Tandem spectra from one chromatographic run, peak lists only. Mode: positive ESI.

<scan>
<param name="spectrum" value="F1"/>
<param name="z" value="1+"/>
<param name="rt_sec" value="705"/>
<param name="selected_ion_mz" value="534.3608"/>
<mass_to_charge>432.2820 433.2743 488.3882 489.3312</mass_to_charge>
<ab>891 2136 2690 10000</ab>
</scan>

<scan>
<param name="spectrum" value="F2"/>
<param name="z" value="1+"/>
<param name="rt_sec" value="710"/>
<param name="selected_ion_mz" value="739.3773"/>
<mass_to_charge>212.0281 339.0989 451.2503 523.4259 531.2990 539.2169 554.4888 608.2417 609.2161 641.7241 653.1609 654.1813 657.9598 663.5258 664.7524 666.2814 679.2845 696.2927 721.3160 722.7943 723.7386 725.9375</mass_to_charge>
<ab>1530 2605 1456 1676 4199 2029 2026 1656 1583 4873 2416 1707 1857 4517 1968 2074 2620 2148 10000 2852 2345 4404</ab>
</scan>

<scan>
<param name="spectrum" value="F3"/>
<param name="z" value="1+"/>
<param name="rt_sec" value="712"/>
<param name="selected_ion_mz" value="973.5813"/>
<mass_to_charge>319.0568 375.1807 431.2559 487.2934 487.9022</mass_to_charge>
<ab>947 5278 4761 10000 480</ab>
</scan>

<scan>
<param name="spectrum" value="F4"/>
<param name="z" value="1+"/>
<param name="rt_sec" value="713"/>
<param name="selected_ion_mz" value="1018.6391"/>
<mass_to_charge>531.3009 532.2114 871.5416 961.2627</mass_to_charge>
<ab>10000 7910 421 458</ab>
</scan>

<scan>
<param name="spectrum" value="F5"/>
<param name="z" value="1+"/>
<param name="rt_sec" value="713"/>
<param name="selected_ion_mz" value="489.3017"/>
<mass_to_charge>133.0856 319.1058 320.1111 321.1142 375.1677 376.1738 377.1766 433.2412</mass_to_charge>
<ab>493 707 2333 2357 880 6953 10000 643</ab>
</scan>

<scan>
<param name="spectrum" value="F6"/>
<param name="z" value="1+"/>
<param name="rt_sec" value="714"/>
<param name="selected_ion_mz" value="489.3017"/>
<mass_to_charge>376.1606 377.1482 432.2663 433.1931 433.8617 472.3060</mass_to_charge>
<ab>815 1335 3066 10000 401 568</ab>
</scan>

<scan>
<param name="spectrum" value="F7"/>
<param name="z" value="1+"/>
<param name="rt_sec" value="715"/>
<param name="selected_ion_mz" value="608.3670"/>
<mass_to_charge>249.3006 296.1231 423.3971 477.4018 487.3498 503.2376 505.1187 507.4166 508.7166 510.5223 533.3934 545.3701 547.1596 548.2327 549.3725 550.4105 551.3480 552.1224 563.3365 573.2767 590.3964 591.4351</mass_to_charge>
<ab>4189 1439 3159 1528 2118 1577 1516 2100 1501 7555 1390 4857 1515 4104 2960 4270 1433 1776 3445 1913 10000 7694</ab>
</scan>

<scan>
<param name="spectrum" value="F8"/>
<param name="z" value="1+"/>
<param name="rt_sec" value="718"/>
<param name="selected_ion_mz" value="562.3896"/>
<mass_to_charge>93.0614 100.1119 130.0059 225.2169 279.9016 301.1283 375.1698 376.6928 397.7549 431.1861 431.2335 457.1956 475.2077 487.3002</mass_to_charge>
<ab>488 762 561 619 543 596 10000 629 567 590 5000 700 1029 846</ab>
</scan>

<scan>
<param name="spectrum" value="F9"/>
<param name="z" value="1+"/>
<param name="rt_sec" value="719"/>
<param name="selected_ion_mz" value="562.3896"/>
<mass_to_charge>431.3600 475.3825 487.2617 488.2790 489.3466 506.2557 517.3143 544.3237 545.3882</mass_to_charge>
<ab>1057 714 10000 523 549 560 2742 1008 1337</ab>
</scan>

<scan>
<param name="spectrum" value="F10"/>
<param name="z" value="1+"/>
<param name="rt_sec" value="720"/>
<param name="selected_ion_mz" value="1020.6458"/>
<mass_to_charge>482.3924 531.4670 532.4456 533.3436 539.3007 572.1222 676.3839 718.7197 721.0520 839.4342 868.3214 877.1255 917.2981 933.7280 937.2253 948.8964 961.0155 961.6565 963.1467 991.1021 1002.8054 1003.5754</mass_to_charge>
<ab>3953 3885 9730 9257 3610 3480 4319 6195 6003 3937 3922 10000 8706 3872 6435 9938 5717 6008 7458 5707 7911 5889</ab>
</scan>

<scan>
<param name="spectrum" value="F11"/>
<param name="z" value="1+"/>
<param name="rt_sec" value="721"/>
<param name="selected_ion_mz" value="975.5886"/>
<mass_to_charge>263.0008 375.2263 376.1473 377.3551 431.1313 432.2863 487.3316 488.3491 489.4742 532.2030 673.2054 690.4692 818.4537 853.8224 855.2375 862.4999 897.5635 915.7150 919.2614 935.5585 957.5868 966.2604</mass_to_charge>
<ab>855 3203 2739 1194 3074 3613 7051 10000 1379 1259 847 1022 1305 900 975 800 973 1041 1830 2159 988 1399</ab>
</scan>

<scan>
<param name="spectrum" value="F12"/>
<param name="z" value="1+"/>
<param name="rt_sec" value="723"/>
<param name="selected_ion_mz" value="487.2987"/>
<mass_to_charge>319.1082 375.1705 431.2328</mass_to_charge>
<ab>2042 10000 1317</ab>
</scan>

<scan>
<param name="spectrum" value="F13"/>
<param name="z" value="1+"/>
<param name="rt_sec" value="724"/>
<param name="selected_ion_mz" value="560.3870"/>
<mass_to_charge>178.9794 190.1315 221.9899 321.3102 342.1323 343.2382 354.2340 371.1776 413.2405 431.2516 450.4144 459.3573 462.5443 479.3668 487.3913 497.4083 502.4152 515.3571 525.4642 528.3900 542.3858 543.4006</mass_to_charge>
<ab>810 637 1608 626 1024 612 1436 602 620 824 822 607 822 1383 3962 1127 1021 7085 740 626 3818 10000</ab>
</scan>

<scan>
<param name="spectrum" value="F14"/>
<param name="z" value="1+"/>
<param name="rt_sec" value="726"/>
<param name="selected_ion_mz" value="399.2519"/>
<mass_to_charge>98.9838 101.0957 111.0437 124.9992 143.0098 199.0720 243.0985 299.1608</mass_to_charge>
<ab>1027 1681 581 574 2084 10000 421 1902</ab>
</scan>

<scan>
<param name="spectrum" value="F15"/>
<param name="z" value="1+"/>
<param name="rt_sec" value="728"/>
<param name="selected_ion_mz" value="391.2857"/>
<mass_to_charge>113.0772 148.9843 167.0045 261.0386 279.1328 335.1963 373.3937</mass_to_charge>
<ab>3521 9585 2106 2472 10000 481 751</ab>
</scan>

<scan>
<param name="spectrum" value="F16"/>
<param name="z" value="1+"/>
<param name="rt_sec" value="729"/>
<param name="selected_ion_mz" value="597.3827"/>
<mass_to_charge>355.2928 409.0799 456.3981 492.4584 507.2108 509.0184 516.4410 521.3502 534.4459 537.1602 537.9156 539.4420 540.2999 541.2051 550.2387 551.3375 552.3121 555.6044 564.7318 565.3344 579.3080 580.2023</mass_to_charge>
<ab>2898 2487 2986 2278 2380 3101 2491 2351 4521 5889 3306 3511 2255 8213 2878 2454 8486 3022 2255 4812 10000 3191</ab>
</scan>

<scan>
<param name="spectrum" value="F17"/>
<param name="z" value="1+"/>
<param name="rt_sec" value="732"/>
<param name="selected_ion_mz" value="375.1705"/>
<mass_to_charge>263.0455 319.1082 375.1705</mass_to_charge>
<ab>4946 10000 4880</ab>
</scan>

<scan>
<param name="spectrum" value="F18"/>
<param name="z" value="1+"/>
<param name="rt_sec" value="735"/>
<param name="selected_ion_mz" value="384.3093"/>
<mass_to_charge>103.0667 175.1904 227.0886 227.8661 271.1772 272.1799 321.2381 325.3799 328.1760 336.1368 337.1987 338.2386 339.2660 340.2060 366.3022 367.3197</mass_to_charge>
<ab>3235 2457 9165 425 2473 3972 1448 1023 701 803 2585 570 10000 490 2113 1605</ab>
</scan>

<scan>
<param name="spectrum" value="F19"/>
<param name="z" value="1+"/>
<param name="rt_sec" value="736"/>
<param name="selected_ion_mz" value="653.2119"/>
<mass_to_charge>184.1777 309.3441 371.3587 468.5038 523.3527 532.3969 550.2155 560.9697 564.4229 568.2033 577.4810 590.3450 593.2760 594.6923 595.4888 597.3857 607.5574 608.3669 609.6440 617.3443 635.3488 636.4144</mass_to_charge>
<ab>2561 1199 1396 6475 1530 1233 1231 1458 3342 1653 1296 1580 1326 3545 1162 1389 2010 1670 1393 1345 10000 3342</ab>
</scan>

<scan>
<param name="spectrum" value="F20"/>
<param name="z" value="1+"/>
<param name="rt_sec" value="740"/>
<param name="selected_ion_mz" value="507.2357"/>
<mass_to_charge>194.8840 297.0592 307.1752 313.3219 353.2827 383.2217 384.1991 407.2426 415.2505 416.2448 421.2537 427.3818 445.1803 447.2963 448.4015 450.2527 463.1582 465.1451 471.9884 489.3272 490.3184 491.3932</mass_to_charge>
<ab>4756 831 826 1047 859 3320 1770 781 3533 824 2654 1786 3831 1429 915 984 10000 670 739 6670 9478 1403</ab>
</scan>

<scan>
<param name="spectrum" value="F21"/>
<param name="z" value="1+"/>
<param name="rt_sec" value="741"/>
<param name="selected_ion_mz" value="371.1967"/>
<mass_to_charge>83.0529 101.0223 128.9755 147.1147 158.9574 164.9797 194.9690 211.0160 214.9961 241.1046 259.2219 311.1752 315.1413 329.0282 353.1470 355.1322</mass_to_charge>
<ab>637 497 832 562 4475 726 489 503 10000 709 2198 485 607 1967 1449 756</ab>
</scan>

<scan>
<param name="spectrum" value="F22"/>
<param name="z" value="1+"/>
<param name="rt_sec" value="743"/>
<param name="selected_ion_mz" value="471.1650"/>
<mass_to_charge>119.0257 183.0723 221.0251 297.1888 341.3528 350.3361 353.2354 359.2473 407.1818 408.4634 411.2518 412.4346 415.1910 425.3724 426.2648 427.3417 429.2296 435.1537 441.1097 443.2655 453.2718 454.3156</mass_to_charge>
<ab>1716 1443 1323 1544 1852 1921 5543 1827 1676 3759 10000 1256 6743 3349 4340 1506 1565 1474 2184 1860 6838 1770</ab>
</scan>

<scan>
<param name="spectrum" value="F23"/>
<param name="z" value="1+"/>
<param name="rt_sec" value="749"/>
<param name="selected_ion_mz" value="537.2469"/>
<mass_to_charge>149.0441 150.0430 167.0546 184.0724 221.0826 222.0857 223.0621 224.0631 281.0499 282.0504 299.0604 300.0609 304.9022 322.9138 342.0173 344.9744 345.9748 360.0284 415.0345 416.0350 419.8510 478.8618</mass_to_charge>
<ab>8364 1798 2012 1383 1069 974 895 839 7266 7192 9111 10000 864 1575 1283 1724 2500 1976 2079 7090 3762 4094</ab>
</scan>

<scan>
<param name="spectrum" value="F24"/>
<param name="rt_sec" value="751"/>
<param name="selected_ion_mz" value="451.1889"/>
<mass_to_charge>117.0095 118.0129 119.0137 136.9990 147.0198 148.0235 149.0247 149.0355 155.0096 165.0303 166.0339 179.0461 193.0248 211.0363 243.0170 244.0206 245.0215 314.2752 315.2796 363.1007 419.1634 451.1891</mass_to_charge>
<ab>10000 2739 1450 3103 4866 1768 1211 1175 4521 2435 1302 1606 1792 1260 6152 5068 6294 2727 1896 1466 3743 1835</ab>
</scan>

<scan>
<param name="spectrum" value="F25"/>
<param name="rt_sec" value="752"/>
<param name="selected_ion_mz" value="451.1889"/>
<mass_to_charge>146.9362 154.9388 213.0054 242.9184 243.9484 244.9241 313.3024 314.2095 315.2938 388.0320 395.0555 406.0961 418.1457 419.1490 433.2935 434.1648</mass_to_charge>
<ab>975 417 502 7808 6929 10000 685 2118 833 559 906 607 595 6196 1721 486</ab>
</scan>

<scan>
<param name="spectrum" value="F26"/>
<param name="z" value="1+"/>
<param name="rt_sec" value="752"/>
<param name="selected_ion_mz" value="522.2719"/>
<mass_to_charge>124.9994 151.0282 153.0265 184.0723 185.0759 186.0767 449.1966</mass_to_charge>
<ab>543 535 1327 10000 3579 2391 550</ab>
</scan>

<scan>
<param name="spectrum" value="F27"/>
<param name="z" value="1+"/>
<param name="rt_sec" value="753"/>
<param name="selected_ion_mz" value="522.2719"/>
<mass_to_charge>184.0452 185.0389 186.0340 383.2382 393.3719 418.2933 425.2776 431.3087 449.9724 460.3273 463.2446 464.4430 465.3133 467.1692 478.2952 479.2311 480.4516 481.2525 487.2657 504.3674 505.3609 506.2535</mass_to_charge>
<ab>10000 3596 3826 414 432 420 972 504 1714 797 553 754 1866 1941 588 426 411 4771 1176 9697 8770 1164</ab>
</scan>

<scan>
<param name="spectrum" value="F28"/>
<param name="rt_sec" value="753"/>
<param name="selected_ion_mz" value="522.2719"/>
<mass_to_charge>184.0723 185.0760 186.0768</mass_to_charge>
<ab>10000 3049 1742</ab>
</scan>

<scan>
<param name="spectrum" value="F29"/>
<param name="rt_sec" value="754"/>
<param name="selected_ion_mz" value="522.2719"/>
<mass_to_charge>184.0208 184.9983 186.0810 449.1467 477.3074 502.4572 503.4004 504.3914</mass_to_charge>
<ab>10000 3665 1937 970 407 426 5166 7349</ab>
</scan>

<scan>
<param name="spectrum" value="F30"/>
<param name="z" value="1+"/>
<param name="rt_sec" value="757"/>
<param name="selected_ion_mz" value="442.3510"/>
<mass_to_charge>109.0716 123.0932 137.0449 144.1041 144.9766 151.1653 165.0938 175.0927 221.1665 239.1881 245.1814 263.1884 270.2198 271.1903 281.2271 365.3221 379.2682 383.2911 397.2820 424.3515 425.2805 442.3553</mass_to_charge>
<ab>387 336 340 448 1725 382 449 331 1776 4299 1427 1005 302 550 535 665 518 3894 2998 854 397 10000</ab>
</scan>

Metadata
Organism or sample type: Mus musculus
Instrument: LTQ Orbitrap Velos Pro
Method: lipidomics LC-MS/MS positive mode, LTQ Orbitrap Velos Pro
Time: 2 days
Material: lung
Dataset: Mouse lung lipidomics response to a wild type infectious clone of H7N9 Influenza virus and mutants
